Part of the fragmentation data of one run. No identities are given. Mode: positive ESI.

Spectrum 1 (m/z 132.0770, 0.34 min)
72.0524|25
86.0910|41
86.0960|14
87.0515|28
90.0525|100
90.0629|21

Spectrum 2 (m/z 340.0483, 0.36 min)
132.0749|12
160.0384|9
162.0547|5
162.1120|100
176.0586|5
181.0303|5
198.0982|9
220.0666|1
221.0213|5
265.1029|4
280.0844|16

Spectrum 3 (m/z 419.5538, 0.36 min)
112.8944|4
114.8918|3
162.1124|100
173.0789|5
176.0363|10
176.0658|17
181.0253|5
198.0965|4
220.0645|1
221.0182|4
278.8931|4
280.0811|1
280.0941|4
340.1938|6

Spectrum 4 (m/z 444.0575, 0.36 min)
112.8986|9
114.8963|31
126.0896|5
132.0817|17
134.9976|10
140.0679|32
160.0376|8
162.0458|11
162.1115|100
176.0639|29
198.0992|3
221.0189|25
245.9588|3
264.0159|7
278.8954|10
279.9045|10
280.0883|30
364.6935|8
419.2868|17

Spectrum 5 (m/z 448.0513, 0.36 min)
120.0039|9
140.0654|39
160.0371|3
162.0484|3
162.1117|100
164.0434|10
169.9828|14
176.0129|22
176.0631|21
180.0825|4
182.0604|7
185.9602|15
221.0230|24
269.0249|9
280.0875|27
338.1547|65
411.9624|30

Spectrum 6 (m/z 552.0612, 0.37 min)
112.8934|5
112.8998|5
114.8971|20
149.9913|6
162.0517|5
162.0754|2
162.1120|100
165.9651|2
176.0056|8
180.0086|2
185.9572|13
198.9718|9
220.0681|12
221.0192|17
224.0277|10
232.0011|2
245.9570|4
269.0215|3
278.9001|3
280.0909|33
280.0991|8
280.1165|5
284.9687|12
292.8759|8
301.9812|8
304.9612|8
323.1057|20
366.7070|6
405.9605|10
411.9626|40
419.2268|10
443.9085|10
444.3383|7
469.9200|3

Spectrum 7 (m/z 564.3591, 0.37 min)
112.8982|36
114.8925|14
136.9391|100
138.9374|19
149.9899|22
162.1124|76
176.0110|24
191.9757|23
192.0487|30
198.1015|33
218.9407|22
221.0177|40
244.9538|14
252.8616|17
260.9226|16
268.8257|29
270.8279|18
272.8138|21
276.9064|36
278.9003|38
280.0887|52
284.9692|29
292.8729|25
294.8707|30
300.9467|40
316.9151|16
400.7202|15
411.9632|75
443.9209|25
465.9496|16
466.7822|33
469.9369|20
547.3493|59
551.9277|30
552.3499|51
564.3506|34

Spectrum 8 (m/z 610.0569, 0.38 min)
136.9390|24
166.9499|22
202.9696|16
218.9426|33
260.9263|42
262.9248|31
268.8306|46
268.9969|20
270.8278|35
276.9007|100
278.8992|72
284.9719|64
292.8753|81
294.8732|46
300.9470|51
360.9631|17
424.9307|31
426.9306|23
440.9068|65
442.7307|19
442.9032|53
448.9762|18
464.9561|35
465.9596|19
506.7677|38
508.7668|43
522.9108|64
524.9055|32
551.9402|15
564.2519|19
604.7506|19
604.9120|100
605.2341|81
606.7458|45
606.9077|78
607.2742|82

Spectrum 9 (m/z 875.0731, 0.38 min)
136.9406|26
218.9432|37
260.9295|22
268.8302|35
270.8279|28
276.9015|85
278.8995|33
284.9713|52
292.8744|76
294.8722|42
300.9450|58
316.9193|53
334.8875|23
440.9055|65
442.9076|37
448.9801|26
464.9555|39
480.9297|21
496.8977|22
506.9379|23
508.7712|38
522.9088|49
524.9069|43
530.9774|27
546.9526|35
554.8593|24
564.2539|23
596.8627|23
604.9090|100
605.2357|58
606.9071|64
607.2700|94
609.9123|32
710.9636|39
776.8234|42
792.9623|22

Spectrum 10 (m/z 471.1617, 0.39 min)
136.9416|1
186.9949|5
202.9694|28
204.9571|1
218.9403|1
220.9415|6
234.9190|1
268.8293|2
268.9972|6
284.8073|1
284.9723|60
291.0407|2
292.8780|5
302.9457|3
303.1194|1
306.9156|1
307.0123|9
330.9499|1
366.9779|7
367.0353|1
367.1566|2
448.8142|2
448.9744|9
449.0293|1
449.1859|1
471.1622|100

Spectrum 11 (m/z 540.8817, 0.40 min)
112.8959|1
114.8935|4
136.9395|2
138.9376|1
166.9490|2
186.9953|3
202.9685|12
204.9716|1
218.9425|2
220.9422|3
268.8304|2
268.9990|3
276.9030|2
278.8979|5
284.9715|31
292.8755|3
294.8688|4
294.9245|1
302.9426|2
307.0133|5
366.9760|6
367.1601|3
376.8712|2
376.9254|2
376.9477|1
442.9047|4
448.8146|1
448.9745|8
458.8787|2
469.6620|2
471.0241|3
471.1598|100
540.8801|7

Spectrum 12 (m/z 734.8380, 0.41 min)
136.9399|13
218.9424|21
234.9164|19
276.9028|13
292.8753|100
300.9461|26
302.9447|10
308.8488|17
316.9195|41
318.9170|14
332.8946|16
390.8521|12
398.9225|12
400.9194|8
414.8932|8
456.8810|19
464.9493|9
471.1620|12
472.8545|53
480.9242|13
482.9230|17
488.8292|18
496.8998|15
498.8966|14
514.8616|7
554.8545|44
562.9324|20
564.9294|21
570.8297|59
578.9006|9
594.8734|8
636.8606|14
652.8350|21
662.9023|24
668.8046|31
734.8386|39

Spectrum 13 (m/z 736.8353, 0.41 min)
136.9419|11
218.9425|28
234.9168|24
276.8997|17
292.8741|100
294.8723|19
300.9444|28
308.8505|9
316.9208|49
318.9199|17
332.8931|18
374.8762|9
390.8557|12
398.9223|11
456.8798|28
471.1621|11
472.8555|54
480.9260|22
482.9229|18
496.8984|18
498.8942|16
512.8724|9
540.8785|9
554.8585|41
556.8636|14
564.9237|24
570.8331|48
578.8992|22
580.8997|10
594.8740|14
636.8586|19
652.8298|25
662.8991|27
668.8087|27
734.8369|36
736.8369|30

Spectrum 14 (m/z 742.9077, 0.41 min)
136.9395|17
218.9428|38
234.9165|18
284.9724|12
292.8755|38
294.8724|16
300.9461|73
316.9200|67
318.9184|9
332.8945|14
382.9474|14
398.9211|25
414.8943|10
456.8842|10
464.9521|38
472.8550|21
474.8493|8
480.9236|59
488.8301|9
496.8997|21
538.8795|8
546.9539|16
554.8586|19
556.8535|12
562.9273|82
570.8340|22
578.9005|60
594.8793|8
644.9313|29
652.8293|8
660.9104|8
662.9074|13
668.8085|16
734.8375|26
736.8348|22
742.9069|100

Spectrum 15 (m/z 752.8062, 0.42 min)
136.9405|16
218.9425|40
234.9163|19
284.9723|15
292.8747|30
294.8727|28
300.9456|77
316.9197|77
318.9195|8
332.8922|13
382.9452|17
398.9234|23
414.8932|12
464.9523|42
472.8559|14
474.8532|18
480.9249|59
496.8978|16
546.9536|18
554.8584|11
556.8553|17
556.9121|9
562.9268|77
570.8322|19
572.8287|18
578.9009|55
580.8978|8
636.8506|8
644.9302|23
654.8337|14
660.9039|10
734.8397|15
736.8406|17
736.8787|10
742.9070|100
752.8115|27

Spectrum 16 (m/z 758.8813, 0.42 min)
136.9397|13
218.9424|31
234.9152|20
284.9705|5
292.8745|9
294.8723|13
300.9450|54
316.9198|78
332.8933|12
382.9472|13
392.9052|5
398.9207|29
414.8977|13
464.9501|19
472.8512|5
474.8556|7
480.9237|73
496.8968|33
512.8705|5
554.8587|6
556.8528|7
562.9266|47
570.8354|7
572.8290|10
578.8998|87
594.8742|23
638.8640|4
644.9263|8
654.8287|7
660.9045|33
676.8763|4
734.8408|5
736.8292|4
742.9052|25
752.8066|14
758.8809|100

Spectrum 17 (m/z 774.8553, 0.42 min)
136.9392|11
218.9423|32
234.9160|23
284.9715|4
292.8753|2
294.8721|3
300.9469|43
316.9201|100
332.8932|18
382.9477|8
398.9226|31
414.8956|20
464.9514|10
472.8577|2
474.8537|2
480.9242|56
488.8301|2
496.8988|60
512.8720|12
546.9487|2
556.8563|3
562.9294|19
570.8345|3
572.8338|2
578.9022|78
594.8763|58
610.8499|9
644.9293|3
660.9042|17
676.8771|28
734.8291|2
736.8470|2
742.9091|15
752.8084|6
758.8776|47
774.8546|71

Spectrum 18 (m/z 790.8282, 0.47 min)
136.9427|13
176.8752|26
218.9399|67
234.9174|53
236.9153|13
285.0438|12
292.8749|10
300.9436|33
302.9488|15
316.9193|100
318.9180|34
332.8909|31
334.8883|10
340.8828|10
398.9230|31
400.9243|11
414.8976|22
416.9142|13
422.8792|10
425.1403|33
464.9490|32
480.9187|37
496.9014|38
498.8965|34
512.8842|20
514.8724|21
536.8380|11
562.9308|15
578.9022|36
580.9092|27
610.8458|13
612.8502|28
613.0123|14
616.8535|16
676.8834|10
678.8882|11

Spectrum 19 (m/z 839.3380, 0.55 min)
425.1357|43
451.7231|1
453.1660|100
521.3084|5
839.3391|20

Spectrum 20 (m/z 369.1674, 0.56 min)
123.1164|4
133.1023|34
137.0960|13
147.1151|4
151.1455|22
175.1451|51
228.1983|100

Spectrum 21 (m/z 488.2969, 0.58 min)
74.0983|6
135.0780|1
281.1367|7
295.1168|1
397.1978|3
415.2106|53
415.2562|2
437.1906|43
458.8039|1
460.2677|100
473.1357|1
473.2610|100
488.2991|8

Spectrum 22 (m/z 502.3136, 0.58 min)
88.0773|2
88.1136|100
119.0855|1
175.1323|3
233.1759|2
281.1391|2
291.2214|2
415.2104|20
429.3323|1
437.1942|15
447.3424|1
449.3424|1
460.2694|34
465.3570|2
473.2630|35
483.3480|13
488.2998|4
500.3753|19
502.3153|85

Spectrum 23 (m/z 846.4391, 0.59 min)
119.0861|12
135.0807|4
281.1384|9
295.1172|2
397.2002|2
413.8879|1
415.2100|100
432.2365|57
502.3142|1
579.3491|3
846.4385|37

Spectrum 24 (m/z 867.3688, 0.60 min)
415.2103|3
451.7225|5
453.1653|100
454.0576|12
454.0785|7
454.2437|8
454.2898|2
454.3784|10
454.4093|10
454.5541|25
454.7203|20
454.8799|15
455.0564|10
867.3654|38

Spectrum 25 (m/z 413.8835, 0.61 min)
115.0555|4
135.0440|15
143.0491|15
151.0966|1
159.0433|5
161.0594|1
171.0435|13
173.0594|7
173.0775|2
189.0588|1
201.0548|88
251.1304|2
269.2037|2
286.1437|100

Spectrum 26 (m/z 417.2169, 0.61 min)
115.0536|4
116.0543|1
117.0708|3
118.0696|2
119.0859|100
120.0889|84
120.8878|1
121.0920|14
129.0533|1
132.1402|1
133.0645|5
134.0671|3
135.0803|12
136.0840|8
137.0865|3
147.0665|2
151.0750|2
171.0418|2
201.0537|12
281.1391|3
282.1389|3
282.1569|2
286.1416|29
296.1200|4
398.2041|2
417.2181|26

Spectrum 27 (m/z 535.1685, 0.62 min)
135.0798|1
136.0901|1
201.0528|3
281.1449|3
282.1389|3
286.1451|10
286.1681|1
296.1211|1
398.2020|1
414.9084|1
415.2051|3
416.2132|81
417.2180|24
417.2687|2
437.1974|4
451.7157|1
453.1656|100
475.1534|1
516.2079|1
516.3285|29
535.1647|11

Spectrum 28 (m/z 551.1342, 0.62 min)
201.0533|1
286.1443|5
416.2131|30
417.2142|9
437.1891|2
453.1649|100
475.1585|1
516.3277|12
535.1614|4
535.3036|1

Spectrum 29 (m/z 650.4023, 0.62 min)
119.0860|3
219.1739|19
281.1366|1
286.1418|3
415.2129|5
416.2129|24
417.2161|6
437.1902|2
451.7568|1
453.1661|100
516.3298|11
535.1620|3
551.1395|3
551.3144|5
650.4069|17

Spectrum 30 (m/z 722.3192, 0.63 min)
119.0859|1
219.1739|36
281.1376|2
282.1360|1
286.1434|3
415.2086|5
416.2144|19
417.2162|6
437.1932|23
453.1647|100
454.1681|2
516.3322|9
535.1632|3
551.1454|3
551.3244|4
650.4050|32

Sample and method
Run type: pooled QC
Project: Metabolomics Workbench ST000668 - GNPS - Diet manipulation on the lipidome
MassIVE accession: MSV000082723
